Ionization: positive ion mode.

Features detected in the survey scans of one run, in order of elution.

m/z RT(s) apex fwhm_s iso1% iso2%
662.155 240 2.5e4 3 100 -
875.208 240 2.2e4 2 137 -
533.534 240 2.2e4 3 - -
661.669 240 2.2e4 3 - -
532.342 240 1.6e4 3 - -
533.733 240 1.5e4 3 - -
663.654 240 1.3e4 3 - -
656.910 240 1.2e4 3 - -
876.861 240 1.2e4 3 120 -
662.908 240 1.1e4 3 - -
529.136 240 1.0e4 3 - -
542.737 240 8.5e3 3 - -
663.401 240 8.2e3 3 99 -
532.944 240 8.0e3 2 - -
529.336 240 7.6e3 2 - -
530.127 240 7.4e3 2 - -
656.658 240 7.2e3 2 113 -
534.728 240 6.4e3 2 - -
529.925 240 5.1e3 2 - -
657.411 240 4.2e3 2 - -
658.148 240 3.5e3 1 - -
648.395 240 3.5e3 2 - -
671.924 240 5.0e4 3 106 -
673.413 240 4.1e4 2 28 -
541.347 240 3.6e4 2 - -
542.334 240 3.1e4 2 45 -
673.161 240 3.0e4 2 94 -
889.884 240 2.7e4 2 146 -
672.675 240 2.7e4 2 - -
541.549 240 2.5e4 2 - -
542.135 240 2.5e4 2 - -
541.143 240 2.4e4 2 - -
542.537 240 1.9e4 3 - -
537.939 240 1.6e4 3 - -
667.914 240 1.5e4 2 - -
673.913 240 1.4e4 2 81 -
891.538 240 1.4e4 3 137 -
541.750 240 1.3e4 2 - -
538.142 240 1.1e4 2 - -
543.131 240 1.0e4 3 - -
537.740 240 1.0e4 2 - -
667.667 240 9.3e3 2 106 -
538.931 240 8.9e3 2 - -
538.731 240 6.5e3 1 - -
539.133 240 5.9e3 2 - -
541.943 240 5.6e3 1 - -
669.158 240 4.9e3 1 - -
668.421 240 4.5e3 2 - -
675.161 240 3.9e3 2 - -
554.733 240 3.6e3 1 - -
550.153 241 4.9e4 3 - -
684.420 241 4.4e4 3 29 -
551.142 241 4.2e4 3 - -
904.560 241 3.8e4 2 137 -
549.951 241 3.6e4 2 - -
550.354 241 3.5e4 2 - -
550.941 241 3.2e4 2 - -
684.169 241 3.1e4 3 99 -
683.682 241 3.1e4 2 - -
551.344 241 2.9e4 3 - -
546.746 241 1.9e4 2 - -
550.552 241 1.7e4 3 - -
678.925 241 1.6e4 3 - -
546.947 241 1.5e4 2 - -
684.923 241 1.4e4 2 - -
674.659 241 1.4e4 3 - -
551.544 241 1.4e4 2 - -
546.545 241 1.1e4 3 - -
552.338 241 1.1e4 3 - -
678.670 241 9.8e3 3 116 -
547.736 241 9.4e3 3 - -
905.899 241 8.1e3 3 - -
547.535 241 7.8e3 2 - -
688.645 241 6.9e3 4 - -
547.938 241 6.9e3 2 - -
547.148 241 6.8e3 2 - -
563.539 241 6.1e3 2 - -
554.535 241 4.6e3 2 - -
680.164 241 4.4e3 2 - -
908.200 241 4.2e3 2 - -
882.519 241 3.8e3 2 - -
659.404 241 3.7e3 2 - -
560.349 241 2.1e4 3 - -
560.742 241 2.0e4 3 - -
695.927 241 2.0e4 2 75 -
552.138 241 1.8e4 2 - -
555.752 241 1.7e4 2 - -
906.214 241 1.7e4 3 129 -
556.542 241 1.6e4 2 54 -
685.666 241 1.5e4 3 - -
689.678 241 1.2e4 2 116 -
556.340 241 1.2e4 2 - -
556.743 241 1.1e4 2 - -
685.917 241 1.0e4 2 - -
550.751 241 7.4e3 2 - -
560.548 241 6.5e3 2 - -
670.410 241 6.3e3 3 - -
690.431 241 5.8e3 2 - -
691.169 241 5.0e3 2 - -
553.129 241 4.5e3 2 - -
